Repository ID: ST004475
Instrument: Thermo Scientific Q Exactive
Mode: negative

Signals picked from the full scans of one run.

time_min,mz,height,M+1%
15.75,167.071,7.4e4,-
15.75,158.082,7.2e4,-
15.75,221.155,6.8e4,-
15.75,257.139,6.6e4,-
15.75,199.134,6.6e4,-
15.75,99.047,6.3e4,-
15.75,187.134,6.2e4,-
15.75,235.182,6.0e4,-
15.75,255.197,5.3e4,-
15.75,148.028,4.4e4,-
15.75,305.161,4.3e4,-
15.75,227.129,4.2e4,-
15.75,191.113,3.8e4,-
15.75,317.161,3.6e4,-
15.75,132.057,3.6e4,-
15.75,95.050,3.5e4,-
15.75,331.176,3.5e4,-
15.75,107.036,3.4e4,-
15.75,301.166,3.3e4,-
15.75,134.097,3.1e4,-
15.75,186.113,3.0e4,-
15.75,150.067,3.0e4,-
15.75,213.113,2.9e4,-
15.76,105.017,9.8e4,-
15.76,119.077,8.7e4,-
15.76,104.021,5.0e4,-
15.79,96.960,2.5e5,-
15.79,380.869,3.4e4,-
15.81,141.070,1.1e5,-
15.83,96.939,1.3e5,-
15.87,118.993,8.8e4,-
15.87,123.036,5.0e4,-
15.90,96.960,2.5e5,-
15.90,97.000,1.2e5,-
15.90,141.071,1.1e5,-
15.90,155.064,7.5e4,-
15.91,118.994,1.0e5,-
15.91,119.077,8.9e4,-
15.91,200.943,8.0e4,-
15.91,92.035,7.0e4,-
15.91,77.015,4.7e4,-
15.92,98.974,6.3e4,-
15.92,123.035,3.3e4,-
15.95,294.993,1.6e5,-
15.96,95.010,5.2e4,-
15.96,173.957,3.1e4,-
15.97,96.960,2.6e5,-
15.97,157.006,8.6e4,-
16.02,94.951,4.6e4,-
16.04,96.960,2.6e5,-
16.04,155.063,6.0e4,-
16.05,94.951,5.2e4,-
16.07,140.964,1.1e5,-
16.07,154.940,7.5e4,-
16.08,97.000,1.0e5,-
16.08,119.077,3.6e4,-
16.12,141.071,1.1e5,-
16.12,155.064,7.4e4,-
16.13,140.964,9.2e4,-
16.13,96.939,8.3e4,-
16.13,154.941,6.0e4,-
16.14,173.957,3.2e4,-
16.15,97.000,8.1e4,-
16.15,155.063,6.4e4,-
16.17,135.045,9.0e4,-
16.17,118.993,9.0e4,-
16.17,92.035,6.0e4,-
16.17,118.051,4.9e4,-
16.17,158.082,4.0e4,-
16.17,123.036,3.6e4,-
16.17,172.098,3.1e4,-
16.18,96.939,9.8e4,-
16.20,173.957,3.1e4,-
16.21,96.960,2.4e5,-
16.21,141.071,1.1e5,-
16.21,97.000,9.4e4,-
16.22,155.064,7.3e4,-
16.22,95.010,5.1e4,-
16.22,293.997,4.0e4,-
16.22,278.921,3.5e4,-
16.27,96.960,2.4e5,-
16.28,269.212,1.7e5,-
16.28,124.052,1.4e5,-
16.28,140.963,1.1e5,-
16.28,164.072,1.1e5,-
16.28,271.228,1.1e5,-
16.28,297.244,1.0e5,-
16.28,224.166,9.7e4,-
16.28,213.150,7.7e4,-
16.28,154.940,7.5e4,-
16.28,131.091,6.7e4,-
16.28,99.047,6.3e4,-
16.28,158.082,5.6e4,-
16.28,144.067,5.5e4,-
16.28,191.113,4.7e4,-
16.28,257.139,4.0e4,-
16.28,187.134,4.0e4,-
16.28,172.098,3.8e4,-
16.28,175.118,3.8e4,-
16.28,132.057,3.8e4,-
16.28,148.063,3.5e4,-
16.28,221.155,3.0e4,-
16.28,213.113,2.9e4,-
16.29,188.905,4.0e4,-
16.32,97.000,9.5e4,-
16.32,135.045,9.2e4,-
16.35,346.260,9.6e4,-
16.35,165.078,5.9e4,-
16.35,127.051,4.8e4,-
16.35,254.115,4.3e4,-
16.35,220.073,4.1e4,-
16.35,111.057,4.0e4,-
16.35,171.087,3.0e4,-
16.35,175.072,3.0e4,-
16.35,157.108,2.9e4,-
16.38,97.001,6.6e4,-
16.39,141.071,1.1e5,-
16.41,118.993,1.1e5,-
16.41,119.076,9.8e4,-
16.41,92.035,9.1e4,-
16.41,123.036,6.3e4,-
16.41,77.015,5.2e4,-
16.41,118.051,5.2e4,-
16.41,105.019,3.2e4,-
16.44,141.070,1.0e5,-
16.44,95.010,5.3e4,-
16.46,98.974,5.6e4,-
16.47,96.939,9.2e4,-
16.47,121.039,4.3e4,-
16.50,141.071,1.1e5,-
16.50,271.228,6.4e4,-
16.52,130.061,2.0e5,-
16.52,346.260,1.2e5,-
16.52,417.322,8.8e4,28
16.52,151.051,7.6e4,-
16.52,165.078,6.5e4,-
16.52,125.036,6.4e4,-
16.52,221.067,5.7e4,-
16.52,254.115,5.4e4,-
16.52,197.093,4.9e4,-
16.52,111.057,4.6e4,-
16.52,138.067,4.3e4,-
16.52,141.067,4.2e4,-
16.52,167.083,3.1e4,-
16.52,148.063,3.0e4,-
16.52,168.078,2.8e4,-
16.53,173.957,3.9e4,-
16.54,155.063,7.9e4,-
16.54,118.994,3.4e4,-
16.61,140.964,1.0e5,-
16.61,173.957,4.6e4,-
16.62,97.000,9.1e4,-
16.62,155.064,8.1e4,-
16.62,96.939,8.0e4,-
16.62,154.941,7.9e4,-
16.62,94.951,4.9e4,-
16.63,96.960,2.3e5,-
16.64,151.061,1.3e5,-
16.64,120.988,1.2e5,-
16.64,121.073,1.2e5,-
16.64,92.035,1.0e5,-
16.64,123.036,9.1e4,-
16.64,473.218,3.0e4,-
16.64,165.038,2.9e4,-
16.65,346.260,8.0e4,-
16.65,110.036,6.0e4,-
16.65,148.063,5.1e4,-
16.65,165.078,4.6e4,-
16.65,138.067,4.5e4,-
16.65,165.067,4.4e4,-
16.65,171.087,3.7e4,-
16.65,153.067,3.3e4,-
16.67,141.071,1.2e5,-
16.68,303.233,5.0e4,-
16.69,118.993,8.0e4,-
16.70,98.967,3.9e4,-
16.73,130.061,2.9e5,-
16.73,124.052,1.8e5,14
16.73,135.051,1.6e5,-
16.73,269.212,1.5e5,21
16.73,297.243,1.3e5,-
16.73,271.228,1.0e5,-
16.73,164.072,9.7e4,-
16.73,99.047,9.6e4,-
16.73,124.040,9.5e4,-
16.73,141.070,9.1e4,-
16.73,224.166,8.5e4,-
16.73,159.103,7.5e4,-
16.73,97.000,7.3e4,-
16.73,191.113,7.1e4,-
16.73,165.078,6.5e4,-
16.73,130.051,5.5e4,-
16.73,158.082,5.3e4,-
16.73,173.118,4.9e4,-
16.73,299.202,4.8e4,-
16.73,235.182,4.8e4,-
16.73,132.057,4.6e4,-
16.73,120.987,4.4e4,-
16.73,107.036,4.3e4,-
16.73,299.259,4.0e4,-
16.73,137.072,3.9e4,-
16.73,144.067,3.9e4,-
16.73,187.134,3.8e4,-
16.73,152.083,3.6e4,-
16.73,137.061,3.6e4,-
16.73,255.197,3.3e4,-
16.73,221.155,3.3e4,-
16.73,133.998,3.3e4,-
16.73,172.098,3.2e4,-
16.73,177.098,3.0e4,-
16.73,166.062,2.9e4,-
16.73,201.150,2.8e4,-
16.74,155.083,3.1e4,-
16.78,140.964,1.0e5,-
16.78,96.939,7.6e4,-
16.78,94.951,4.7e4,-
16.79,141.071,1.1e5,-
16.79,97.000,8.2e4,-
16.79,95.010,5.7e4,-
16.83,118.994,3.4e4,-
16.86,140.963,1.1e5,-
16.86,118.993,1.1e5,-
16.86,154.940,8.2e4,-
16.91,121.073,6.1e4,-
16.92,95.010,5.8e4,-
16.93,96.960,2.3e5,-
16.94,119.077,9.2e4,-
16.94,77.015,5.7e4,-
16.94,118.051,3.9e4,-
16.98,346.260,7.3e4,-
16.98,165.078,5.7e4,-
16.98,254.115,4.3e4,-
16.98,138.067,4.2e4,-
16.99,140.964,1.1e5,-
16.99,154.941,8.3e4,-
17.01,155.064,8.6e4,-
17.01,95.010,6.2e4,-
17.02,96.939,7.3e4,-
17.04,141.071,1.1e5,-
17.06,94.951,5.7e4,-
17.09,141.070,1.0e5,-
17.09,97.000,6.9e4,-
17.11,269.212,1.5e5,-
17.11,124.052,1.2e5,-
17.11,141.071,1.1e5,-
17.11,297.243,1.1e5,-
17.11,271.228,1.1e5,-
17.11,155.064,7.9e4,-
17.11,97.000,7.6e4,-
17.11,224.166,6.2e4,-
17.11,158.082,5.9e4,-
17.11,191.113,5.8e4,-
17.11,144.067,4.8e4,-
17.11,172.098,3.6e4,-
17.11,299.259,3.2e4,-
17.11,115.004,3.1e4,-
17.13,155.063,7.2e4,-
17.15,140.963,1.1e5,-
17.15,154.940,8.3e4,-
17.15,96.939,7.8e4,-
17.24,118.994,7.6e4,-
17.24,92.034,7.0e4,-
17.24,121.039,5.4e4,-
17.25,121.073,5.6e4,-
17.25,77.015,4.4e4,-
17.27,140.964,1.0e5,-
17.27,94.951,5.4e4,-
17.27,346.260,5.4e4,-
17.28,119.077,1.1e5,-
17.28,154.941,7.8e4,-
17.28,96.939,6.7e4,-
17.28,123.036,4.1e4,-
17.29,141.070,1.1e5,-
17.29,97.000,7.6e4,-
17.29,173.957,6.2e4,-
17.35,155.063,8.9e4,15
17.36,95.010,6.6e4,-
17.40,346.260,4.7e4,-
17.46,111.020,2.8e5,-
17.46,92.034,5.3e4,-
17.47,140.963,1.1e5,-
17.47,154.940,8.3e4,-
17.47,94.951,6.7e4,-
17.48,157.006,9.6e4,-
17.50,95.011,6.1e4,-
17.51,192.911,6.9e4,-
17.51,138.971,5.6e4,-
17.52,272.883,8.0e4,-
17.52,96.939,6.1e4,-
17.53,195.906,2.2e5,-
17.53,173.957,6.9e4,-
17.54,236.953,1.2e5,-
17.56,196.902,3.5e4,-
17.61,95.976,5.3e4,-
17.62,118.994,5.2e4,-
17.65,140.964,8.7e4,-
17.65,154.941,7.2e4,-
17.65,94.951,5.7e4,-
17.65,237.950,4.2e4,-
17.66,97.000,6.5e4,-
17.69,141.071,1.0e5,-
17.69,269.212,8.5e4,-
17.69,271.228,5.6e4,-
17.70,111.020,2.9e5,-
17.70,121.039,3.9e4,-
17.70,118.051,3.5e4,-
17.70,77.015,3.1e4,-
17.72,173.957,7.5e4,-
17.72,278.000,5.9e4,-
17.72,313.931,5.4e4,-
17.73,154.940,1.0e5,-
17.73,140.963,9.4e4,-
17.73,94.951,7.5e4,-
17.73,96.939,5.0e4,-
17.74,118.993,6.2e4,-
17.76,164.072,7.3e4,-
17.76,271.228,6.4e4,-
17.76,224.166,6.0e4,-
17.76,346.260,5.4e4,-
17.76,227.005,4.9e4,-
17.76,208.935,3.9e4,-
17.76,158.082,3.4e4,-
17.78,157.006,1.0e5,-
17.80,97.001,3.6e4,-
17.81,154.941,9.8e4,-
17.81,140.964,8.6e4,-
17.81,157.976,4.9e4,-
17.81,118.994,4.2e4,-
17.81,119.077,3.6e4,-
17.81,96.939,3.3e4,-
17.83,173.957,9.3e4,-
17.84,121.039,2.9e4,-
17.85,232.979,1.4e5,-
17.86,136.991,1.5e5,-
17.86,200.023,3.2e4,-
17.87,459.327,1.7e5,33
17.87,519.348,7.1e4,38
17.88,232.925,3.0e4,-
17.89,166.984,1.7e5,-
17.89,522.322,4.9e4,32
17.89,155.947,3.3e4,-
17.91,155.063,1.1e5,-
17.91,95.010,8.3e4,-
17.91,336.898,4.9e4,-
17.92,154.940,1.0e5,-
17.94,154.948,2.8e5,-
17.94,174.955,6.9e4,-
17.95,157.006,1.2e5,-
17.98,196.994,1.0e5,-
17.98,94.951,9.1e4,-
18.00,121.073,3.0e4,-
18.01,156.998,3.3e5,-
18.01,156.005,2.1e5,-
18.02,114.936,1.2e5,-
18.03,154.940,1.1e5,-
18.04,76.970,2.3e5,-
18.08,95.980,3.1e5,-
18.08,96.977,2.0e5,-
18.08,155.064,1.1e5,-
18.08,95.010,8.5e4,-
18.08,402.359,8.1e4,23
18.08,141.070,7.2e4,-
18.08,96.985,5.1e4,-
18.11,430.390,1.7e5,25
18.11,173.957,8.7e4,-
18.12,76.970,2.2e5,-
18.12,114.936,1.0e5,-
18.18,154.940,8.2e4,-
18.18,140.964,6.2e4,-
18.20,155.064,8.6e4,-
18.20,141.071,7.0e4,-
18.20,95.010,6.1e4,-
18.20,173.957,5.8e4,-
18.21,154.939,5.3e4,-
18.24,119.077,2.9e4,-
18.27,380.905,3.4e4,-
18.28,83.001,3.4e4,-
18.32,173.957,5.3e4,-
18.37,155.064,6.7e4,-
18.38,275.935,3.2e4,-
18.43,258.975,2.8e4,-
18.44,155.063,8.1e4,-
18.44,258.921,6.7e4,-
18.44,141.071,6.1e4,-
18.45,276.932,1.1e5,-
18.46,302.928,6.3e4,-
18.49,95.010,6.4e4,-
18.56,140.964,5.9e4,-
18.69,301.932,3.4e4,-
18.69,242.961,2.9e4,-
18.71,83.049,4.4e4,-
18.73,248.973,5.0e4,-
18.73,206.163,3.0e4,-
18.76,94.951,5.3e4,-
18.76,83.001,4.2e4,-
18.84,154.940,6.6e4,-
18.84,94.951,6.1e4,-
18.88,95.010,5.4e4,-
18.92,141.071,6.3e4,-
18.92,155.064,6.2e4,20
